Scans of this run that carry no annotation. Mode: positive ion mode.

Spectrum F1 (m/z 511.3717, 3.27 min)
86.0651 <28>
132.0769 <100>
133.0803 <8>
139.0873 <16>
198.1300 <8>
268.2137 <6>
296.2107 <14>
314.2211 <5>

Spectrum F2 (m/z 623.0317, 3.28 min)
289.9321 <5>
331.9448 <9>
333.9401 <4>
351.9521 <8>
353.9471 <4>
393.9638 <18>
413.9721 <12>
415.9671 <11>
455.9829 <14>
457.9805 <4>
475.9903 <19>
477.9851 <31>
540.0038 <88>
541.0070 <9>
558.0154 <26>
623.0312 <100>

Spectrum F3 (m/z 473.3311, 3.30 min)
360.2427 <100>
361.2461 <23>
473.3307 <60>

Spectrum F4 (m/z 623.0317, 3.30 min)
125.9652 <4>
289.9318 <6>
331.9440 <10>
351.9518 <9>
353.9480 <5>
373.9579 <4>
393.9641 <18>
413.9700 <13>
415.9673 <13>
455.9842 <17>
457.9790 <5>
475.9899 <18>
477.9862 <32>
478.9865 <4>
540.0037 <89>
541.0080 <9>
558.0143 <32>
623.0314 <100>

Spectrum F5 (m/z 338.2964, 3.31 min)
67.0210 <7>
71.0519 <9>
81.0383 <10>
83.0521 <8>
86.0654 <7>
88.0809 <100>
91.0231 <8>
93.0385 <30>
95.0549 <49>
105.0403 <16>
107.0575 <13>
109.0728 <25>
119.0588 <9>
142.0959 <7>
154.0985 <12>
155.0827 <8>
156.1163 <24>
170.1317 <17>
182.1342 <8>
182.1727 <8>
184.1864 <8>
196.1541 <7>
224.1846 <27>
226.2012 <18>
240.1804 <21>
256.2500 <43>
257.2511 <8>
338.2980 <17>

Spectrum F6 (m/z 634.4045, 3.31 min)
132.0772 <3>
170.1337 <3>
196.1161 <3>
210.1322 <1>
224.1488 <3>
246.1282 <2>
248.1113 <10>
253.0907 <5>
262.1271 <9>
263.1352 <2>
280.1380 <3>
294.1544 <2>
352.1652 <3>
362.1857 <20>
363.1874 <4>
380.1960 <2>
394.2138 <12>
395.2137 <3>
451.3472 <2>
475.2753 <4>
489.2941 <5>
493.2852 <1>
507.3055 <4>
521.3126 <3>
602.3779 <10>
603.3779 <4>
631.4218 <2>
634.4030 <100>

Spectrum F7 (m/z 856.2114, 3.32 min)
156.0789 <4>
394.0787 <9>
473.3298 <31>
474.3339 <11>
536.3547 <8>
563.0639 <6>
760.2145 <100>
761.2155 <43>
762.2080 <41>
763.2143 <19>
764.2083 <7>
796.1912 <26>
797.1938 <8>
798.1881 <16>
820.2343 <50>
821.2415 <19>
822.2313 <25>
823.2290 <6>
856.2120 <83>

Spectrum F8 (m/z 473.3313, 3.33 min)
360.2428 <100>
361.2462 <25>
473.3307 <56>

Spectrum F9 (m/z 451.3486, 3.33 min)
86.0652 <21>
132.0768 <20>
182.1341 <100>
183.1376 <12>
200.1464 <56>
201.1492 <7>
267.2300 <42>
268.2332 <9>
295.2264 <25>
296.2295 <6>
313.2377 <23>
314.2421 <5>
320.2481 <20>
321.2511 <5>
338.2593 <10>
433.3371 <6>
451.3481 <12>

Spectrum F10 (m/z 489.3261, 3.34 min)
102.0619 <13>
120.0761 <9>
146.0571 <6>
152.1198 <5>
195.0814 <4>
207.0807 <6>
220.1156 <11>
225.0938 <27>
263.0331 <41>
264.0365 <4>
319.0992 <76>
320.1024 <13>
333.2046 <35>
334.2080 <7>
338.1841 <24>
339.1871 <5>
375.1648 <100>
376.1679 <24>
376.2374 <5>
396.2604 <5>
424.2559 <4>
431.2286 <11>
432.2353 <5>
450.2500 <9>
452.2448 <9>
464.2941 <4>
489.3264 <69>

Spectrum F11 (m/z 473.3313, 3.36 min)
360.2429 <100>
361.2464 <25>
473.3306 <60>

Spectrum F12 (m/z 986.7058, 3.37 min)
473.3311 <100>
474.3340 <34>
475.3359 <6>
533.3535 <9>
536.3533 <14>
537.3571 <5>

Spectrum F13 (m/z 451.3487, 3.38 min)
86.0651 <22>
132.0769 <21>
182.1343 <100>
183.1375 <13>
200.1465 <54>
201.1499 <7>
267.2300 <38>
268.2332 <8>
295.2267 <21>
296.2298 <5>
313.2381 <20>
314.2410 <4>
320.2482 <17>
338.2595 <8>
433.3367 <5>
451.3485 <11>

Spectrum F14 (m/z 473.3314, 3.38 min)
360.2431 <100>
361.2462 <24>
473.3310 <57>

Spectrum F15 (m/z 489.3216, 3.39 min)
86.0661 <7>
102.0626 <20>
120.0752 <11>
132.0769 <22>
146.0569 <11>
170.1335 <5>
209.0977 <5>
220.1127 <8>
225.0930 <32>
226.0990 <7>
238.1255 <5>
263.0334 <21>
319.0987 <51>
320.1020 <13>
333.2056 <41>
334.2065 <8>
338.1848 <31>
375.1647 <65>
376.1663 <11>
376.2391 <11>
396.2584 <10>
424.2578 <5>
431.2343 <7>
432.2391 <7>
450.2494 <15>
452.2470 <16>
453.2481 <5>
489.3265 <100>

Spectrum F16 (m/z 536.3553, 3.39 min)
223.1152 <11>
336.2039 <8>
378.2946 <8>
391.2394 <52>
392.2422 <16>
396.2599 <9>
397.2652 <7>
398.2563 <15>
414.2723 <40>
415.2753 <28>
416.2685 <59>
417.2739 <12>
423.2660 <43>
424.2705 <14>
451.3461 <8>
452.2464 <12>
460.3009 <6>
473.3295 <6>
487.3447 <8>
489.2963 <8>
496.2752 <25>
497.2808 <26>
498.2767 <43>
499.2774 <8>
504.3260 <63>
505.3314 <17>
533.3582 <8>
536.3530 <100>

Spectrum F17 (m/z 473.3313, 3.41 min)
360.2430 <100>
361.2462 <23>
473.3311 <61>

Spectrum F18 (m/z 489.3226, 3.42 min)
86.0653 <21>
102.0621 <16>
120.0740 <11>
132.0773 <100>
139.0874 <12>
146.0583 <13>
162.0912 <6>
170.1308 <8>
184.0781 <8>
220.1145 <8>
225.0924 <18>
263.0327 <24>
319.0996 <41>
320.1014 <7>
322.1869 <7>
333.2032 <24>
338.1851 <16>
375.1644 <49>
376.1678 <15>
396.2588 <25>
397.2626 <8>
420.2175 <8>
424.2562 <10>
432.2358 <12>
450.2462 <14>
452.2453 <11>
460.2326 <6>
489.3239 <47>

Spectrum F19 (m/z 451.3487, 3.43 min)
86.0651 <22>
132.0768 <20>
182.1341 <100>
183.1378 <14>
200.1464 <53>
201.1499 <7>
267.2300 <39>
268.2333 <7>
295.2263 <21>
296.2297 <5>
313.2381 <20>
314.2418 <4>
320.2481 <17>
321.2516 <5>
338.2594 <9>
433.3370 <5>
451.3474 <11>

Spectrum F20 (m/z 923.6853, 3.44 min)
473.3314 <100>
474.3340 <29>
475.3378 <5>
832.2709 <6>
892.2932 <5>

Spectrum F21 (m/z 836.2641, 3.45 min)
126.0646 <5>
156.0792 <18>
171.9856 <5>
198.0398 <9>
213.1433 <9>
243.1562 <6>
270.1947 <12>
359.1334 <9>
374.1324 <13>
389.1060 <9>
397.3017 <26>
444.1900 <19>
473.3317 <65>
474.3344 <23>
571.2937 <12>
696.2745 <5>
740.2679 <37>
741.2675 <21>
742.2615 <8>
774.2209 <9>
775.2306 <5>
776.2430 <88>
777.2476 <32>
778.2435 <42>
779.2416 <13>
800.2908 <6>
834.2425 <7>
836.2651 <100>

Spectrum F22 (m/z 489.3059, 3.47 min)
86.0651 <24>
132.0767 <100>
133.0798 <8>
139.0874 <12>
198.1314 <5>
246.1474 <6>
263.0326 <8>
274.1429 <4>
292.1540 <5>
319.1005 <16>
329.2316 <4>
375.1646 <23>
376.1650 <4>
396.2619 <8>

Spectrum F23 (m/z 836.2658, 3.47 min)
128.0823 <6>
156.0798 <24>
198.0405 <6>
213.1435 <14>
270.1934 <12>
359.1352 <16>
374.1342 <13>
389.1070 <6>
397.2993 <42>
398.3045 <6>
444.1912 <25>
473.3321 <39>
474.3359 <8>
513.2767 <5>
571.2927 <19>
740.2684 <44>
741.2714 <13>
742.2693 <7>
774.2301 <12>
775.2355 <6>
776.2433 <93>
777.2479 <38>
778.2422 <41>
779.2461 <16>
780.2356 <6>
800.2960 <7>
834.2522 <12>
836.2632 <100>

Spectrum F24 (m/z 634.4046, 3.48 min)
174.0021 <12>
180.0282 <3>
196.1145 <6>
198.0419 <11>
216.0173 <7>
239.0736 <5>
262.1276 <24>
263.1309 <3>
292.1747 <3>
294.1569 <5>
296.1339 <2>
352.1657 <5>
362.0745 <3>
362.1856 <24>
363.1927 <3>
394.2138 <25>
395.2165 <6>
404.0872 <5>
440.0658 <2>
475.2720 <12>
476.2765 <5>
479.2715 <2>
489.3256 <2>
507.3005 <13>
602.3766 <10>
603.3767 <3>
632.3855 <3>
634.4037 <100>

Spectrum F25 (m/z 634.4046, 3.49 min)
174.0014 <17>
196.1157 <4>
198.0394 <12>
216.0154 <9>
218.0993 <2>
239.0744 <3>
262.1285 <22>
263.1316 <3>
292.1780 <2>
294.1547 <5>
352.1637 <4>
362.0729 <4>
362.1865 <17>
363.1920 <5>
394.2141 <16>
395.2167 <4>
404.0860 <4>
440.0632 <2>
475.2738 <11>
476.2809 <4>
479.2756 <2>
507.3040 <11>
508.3032 <4>
602.3762 <9>
603.3826 <4>
631.3759 <5>
632.3727 <4>
634.4040 <100>

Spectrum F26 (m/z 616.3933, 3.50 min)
196.1150 <16>
197.1180 <8>
210.1331 <3>
224.1507 <3>
262.1288 <27>
263.1319 <6>
376.2021 <65>
377.2057 <14>
378.2104 <3>
393.9636 <3>
455.9830 <4>
475.9921 <5>
477.9846 <7>
489.2881 <16>
490.2946 <5>
503.3074 <10>
540.0055 <11>
558.0182 <5>
616.3932 <100>

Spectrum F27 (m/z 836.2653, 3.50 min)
156.0796 <24>
213.1437 <9>
243.1559 <8>
256.1762 <7>
270.1941 <10>
359.1387 <8>
374.1317 <15>
383.2841 <8>
389.1084 <9>
397.2996 <32>
444.1916 <23>
445.1917 <5>
451.3572 <5>
473.3334 <4>
571.2953 <16>
696.2781 <5>
740.2681 <36>
741.2662 <16>
742.2706 <9>
774.2334 <10>
776.2437 <89>
777.2474 <36>
778.2432 <45>
779.2446 <15>
780.2442 <6>
800.2842 <5>
834.2515 <11>
836.2643 <100>

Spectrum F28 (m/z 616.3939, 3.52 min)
196.1143 <7>
197.1188 <5>
210.1311 <3>
262.1286 <27>
263.1320 <5>
376.2021 <64>
377.2062 <13>
393.9626 <4>
475.9875 <3>
477.9845 <5>
489.2906 <11>
490.2918 <4>
503.3045 <11>
504.3091 <3>
540.0042 <13>
558.0188 <4>
616.3936 <100>

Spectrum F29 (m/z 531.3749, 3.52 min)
146.0569 <8>
198.0936 <9>
223.1151 <4>
230.1350 <5>
248.1477 <21>
343.2270 <24>
344.2295 <6>
376.2765 <6>
386.2602 <58>
387.2640 <18>
388.2717 <4>
396.2589 <4>
398.2567 <5>
412.2549 <38>
413.2585 <7>
414.2568 <14>
415.2639 <3>
418.2873 <33>
419.2910 <9>
434.2368 <8>
448.2322 <8>
450.2352 <6>
452.2401 <3>
494.2583 <10>
496.2696 <5>
499.3489 <10>
500.3484 <3>
531.3742 <100>

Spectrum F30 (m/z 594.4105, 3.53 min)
152.0475 <4>
210.1315 <100>
211.1346 <11>
224.1482 <78>
225.1508 <12>

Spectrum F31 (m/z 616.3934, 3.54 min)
196.1140 <5>
224.1489 <4>
262.1279 <29>
263.1317 <5>
376.2025 <69>
377.2058 <15>
393.9617 <3>
475.9917 <4>
477.9859 <5>
489.2893 <10>
490.2943 <3>
503.3068 <9>
504.3065 <3>
540.0051 <11>
558.0154 <4>
616.3937 <100>

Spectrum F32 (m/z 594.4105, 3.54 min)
152.0477 <5>
210.1318 <100>
211.1349 <13>
224.1484 <95>
225.1516 <15>
240.1443 <5>
482.2831 <8>

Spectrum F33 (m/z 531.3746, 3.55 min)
146.0581 <20>
162.0908 <4>
198.0938 <19>
226.0915 <5>
248.1481 <9>
343.2271 <10>
376.2780 <11>
386.2596 <24>
387.2631 <7>
396.2593 <4>
398.2587 <8>
412.2557 <100>
413.2593 <22>
414.2540 <34>
415.2561 <6>
418.2870 <13>
434.2364 <18>
435.2416 <5>
436.2363 <5>
448.2335 <17>
450.2317 <11>
494.2602 <22>
495.2651 <7>
496.2621 <9>
531.3740 <47>

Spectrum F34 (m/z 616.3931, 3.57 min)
224.1487 <3>
262.1279 <33>
263.1320 <4>
376.2027 <72>
377.2063 <15>
393.9644 <3>
477.9897 <5>
489.2913 <10>
503.3060 <12>
504.3085 <4>
540.0024 <10>
558.0163 <4>
616.3932 <100>

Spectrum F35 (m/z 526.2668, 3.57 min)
102.0625 <6>
114.0277 <5>
146.0577 <100>
147.0612 <6>
162.0903 <17>
184.0760 <5>
198.0941 <75>
199.0977 <9>
226.0915 <28>
376.2787 <7>
396.2606 <30>
397.2627 <7>
398.2574 <8>
412.2555 <35>
413.2578 <6>
414.2601 <6>
424.2560 <13>
425.2565 <5>
432.2372 <15>
433.2422 <5>
434.2354 <13>
440.2513 <6>
448.2330 <8>
460.2322 <6>
492.2589 <10>
494.2583 <11>

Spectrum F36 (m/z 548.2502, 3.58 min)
153.0295 <7>
198.0941 <39>
220.0785 <14>
280.1030 <100>
281.1066 <13>
376.2764 <6>
412.2555 <11>
430.2657 <6>
512.2721 <9>

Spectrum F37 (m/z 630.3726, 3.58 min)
138.1035 <4>
182.1354 <3>
210.1311 <24>
211.1353 <9>
224.1465 <6>
232.1149 <3>
250.1282 <4>
253.0535 <10>
254.0578 <2>
276.1115 <3>
279.1180 <4>
360.2419 <3>
366.1440 <19>
367.1477 <3>
377.2347 <4>
380.1628 <5>
390.1814 <9>
392.2006 <2>
392.2356 <3>
393.2397 <2>
422.1115 <3>
477.2897 <7>
478.2912 <3>
493.2484 <13>
494.2575 <5>
503.2678 <5>
504.2738 <2>
630.3726 <100>

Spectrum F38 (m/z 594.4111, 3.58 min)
152.0473 <6>
210.1312 <75>
211.1344 <14>
224.1481 <100>
225.1516 <13>
240.1451 <5>
482.2843 <7>

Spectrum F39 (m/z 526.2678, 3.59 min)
102.0625 <5>
114.0272 <6>
146.0577 <100>
147.0608 <7>
162.0910 <14>
184.0773 <4>
198.0941 <76>
199.0981 <7>
226.0915 <29>
376.2774 <4>
396.2599 <30>
397.2629 <8>
398.2577 <10>
412.2557 <19>
413.2579 <4>
414.2601 <5>
424.2558 <13>
426.2548 <4>
432.2374 <14>
434.2355 <10>
440.2519 <6>
460.2350 <6>
462.2309 <4>
492.2603 <8>
494.2567 <8>

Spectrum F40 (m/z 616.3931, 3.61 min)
132.0777 <3>
146.0589 <5>
198.0934 <4>
262.1284 <36>
263.1318 <5>
280.1022 <9>
331.9398 <5>
351.9511 <3>
362.1845 <4>
376.2024 <68>
377.2044 <18>
393.9646 <7>
413.9741 <7>
415.9685 <3>
455.9834 <4>
475.9907 <6>
476.3002 <3>
477.9836 <10>
489.2910 <9>
490.2934 <4>
503.3068 <14>
504.3161 <5>
540.0038 <22>
558.0149 <8>
616.3926 <100>

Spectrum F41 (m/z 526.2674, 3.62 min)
102.0622 <6>
114.0274 <6>
130.0612 <4>
146.0578 <100>
147.0613 <7>
162.0908 <18>
184.0773 <5>
198.0941 <74>
199.0973 <8>
226.0912 <28>
396.2601 <34>
397.2638 <10>
398.2577 <11>
412.2552 <28>
413.2581 <7>
414.2580 <8>
424.2558 <15>
425.2595 <4>
426.2541 <5>
432.2384 <16>
434.2352 <11>
440.2512 <10>
460.2339 <6>
462.2306 <4>
492.2604 <7>
494.2564 <7>

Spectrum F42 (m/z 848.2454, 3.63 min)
126.0655 <40>
153.9728 <10>
171.9857 <47>
180.0281 <21>
186.0931 <22>
198.0399 <100>
199.0429 <10>
207.0161 <24>
209.0140 <11>
351.0385 <47>
369.0497 <16>
539.1055 <17>
541.1010 <8>
564.1815 <32>
565.1857 <10>
575.0826 <48>
576.0859 <14>
577.0808 <32>
593.0941 <10>
595.0922 <8>
752.2464 <32>
753.2487 <14>
754.2446 <15>
788.2227 <38>
789.2257 <17>
790.2219 <30>
791.2235 <9>
848.2439 <24>

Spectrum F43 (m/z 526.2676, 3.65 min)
102.0626 <12>
114.0280 <6>
130.0609 <11>
146.0577 <100>
147.0610 <7>
162.0907 <29>
198.0940 <62>
226.0914 <23>
396.2601 <51>
397.2629 <15>
398.2574 <16>
412.2553 <60>
413.2591 <14>
414.2541 <17>
424.2555 <23>
425.2583 <7>
426.2529 <7>
432.2374 <24>
433.2403 <8>
434.2348 <16>
440.2514 <22>
441.2547 <7>
442.2502 <7>
448.2325 <7>
460.2330 <11>
462.2306 <7>
492.2598 <11>
494.2556 <10>

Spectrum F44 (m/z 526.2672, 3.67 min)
102.0625 <18>
130.0610 <17>
144.0783 <10>
146.0577 <100>
162.0907 <44>
184.0770 <10>
198.0941 <68>
226.0912 <25>
396.2598 <81>
397.2628 <21>
398.2570 <25>
412.2551 <93>
413.2587 <24>
414.2540 <27>
424.2559 <35>
425.2598 <9>
426.2539 <11>
432.2377 <39>
433.2410 <11>
434.2350 <25>
440.2514 <38>
441.2543 <10>
442.2495 <11>
448.2333 <13>
460.2338 <16>
462.2304 <10>
492.2602 <14>
494.2578 <13>

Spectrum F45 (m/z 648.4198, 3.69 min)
180.1185 <1>
210.1328 <2>
224.1482 <3>
232.1136 <1>
252.1066 <1>
253.0906 <3>
262.1277 <23>
263.1304 <4>
294.1561 <3>
366.1803 <2>
376.2017 <25>
377.2061 <5>
380.1961 <1>
408.2297 <23>
409.2344 <5>
489.2900 <7>
490.2961 <2>
493.2836 <2>
503.3073 <6>
504.3096 <2>
521.3179 <8>
522.3229 <2>
535.3336 <5>
536.3378 <1>
616.3929 <10>
617.3975 <4>
648.4197 <100>

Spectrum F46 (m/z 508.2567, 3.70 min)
102.0624 <12>
130.0605 <11>
131.0450 <4>
132.0770 <5>
162.0908 <29>
195.0797 <6>
376.2779 <5>
412.2553 <100>
413.2576 <26>
414.2549 <27>
415.2559 <5>
440.2524 <34>
441.2556 <9>
442.2522 <10>
448.2325 <33>
449.2379 <10>
450.2312 <19>
472.2758 <4>
476.2289 <13>
478.2278 <9>
506.3377 <4>
508.2560 <16>

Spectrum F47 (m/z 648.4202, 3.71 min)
180.1188 <1>
210.1320 <3>
224.1487 <3>
232.1156 <1>
252.1074 <1>
253.0914 <3>
262.1276 <22>
263.1330 <3>
294.1569 <6>
366.1830 <2>
376.2023 <24>
377.2072 <6>
380.1963 <1>
408.2296 <21>
409.2339 <5>
474.2921 <1>
489.2921 <6>
490.2938 <1>
493.2853 <2>
503.3080 <5>
504.3089 <2>
521.3185 <7>
522.3217 <2>
535.3326 <5>
536.3368 <1>
616.3931 <8>
617.3954 <5>
648.4195 <100>

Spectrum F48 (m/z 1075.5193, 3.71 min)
153.0302 <17>
164.0472 <4>
180.0794 <7>
184.0746 <12>
208.0767 <7>
224.0731 <12>
239.0974 <8>
271.0910 <11>
280.1042 <20>
412.2558 <23>
413.2592 <6>
414.2529 <6>
430.2661 <6>
494.2612 <30>
495.2654 <8>
496.2603 <10>
512.2721 <67>
513.2761 <18>
514.2690 <23>
515.2736 <8>
530.2377 <4>
548.2490 <100>
549.2527 <25>
550.2471 <61>
551.2493 <17>
552.2457 <11>

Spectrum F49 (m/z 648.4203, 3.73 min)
210.1312 <2>
224.1478 <5>
252.1063 <1>
253.0915 <3>
262.1286 <20>
263.1307 <3>
265.1411 <1>
294.1565 <5>
324.1669 <1>
366.1826 <2>
376.2025 <22>
377.2072 <4>
380.1978 <2>
408.2313 <20>
409.2333 <5>
474.2891 <1>
489.2901 <5>
490.2972 <2>
493.2865 <2>
503.3094 <6>
504.3107 <2>
521.3176 <6>
522.3217 <2>
535.3335 <5>
536.3375 <2>
616.3938 <8>
617.3987 <3>
648.4200 <100>

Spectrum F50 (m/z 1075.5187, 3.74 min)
153.0294 <17>
164.0472 <5>
180.0791 <7>
184.0750 <14>
208.0768 <10>
224.0729 <13>
239.0977 <8>
268.1016 <4>
271.0902 <11>
412.2555 <22>
413.2578 <5>
414.2549 <7>
430.2662 <6>
494.2617 <27>
495.2639 <8>
496.2603 <12>
512.2725 <64>
513.2753 <16>
514.2704 <20>
548.2493 <100>
549.2521 <28>
550.2473 <61>
551.2491 <16>
552.2457 <10>

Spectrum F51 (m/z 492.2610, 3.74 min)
86.0653 <9>
102.0616 <8>
132.0786 <8>
144.0777 <6>
146.0572 <8>
162.0909 <22>
209.0987 <7>
209.1217 <6>
292.1781 <7>
396.2601 <100>
397.2641 <24>
398.2582 <28>
414.2729 <11>
422.2434 <6>
424.2552 <27>
425.2597 <8>
426.2552 <17>
427.2575 <5>
432.2374 <45>
433.2415 <15>
434.2363 <30>
435.2392 <6>
443.3217 <8>
460.2318 <16>
461.2376 <6>
462.2314 <12>
489.3239 <6>
492.2606 <8>

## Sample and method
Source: Moorena bouillonii
Acquired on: impact HD
Material: cyanobacterial biomass
Shrimp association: shrimp
Extract: dichloromethane-methanol (2:1)
Setting: Paracel Islands
Latitude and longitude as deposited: 16.85 N, 112.35 E
Project: Moorena bouillonii extracts
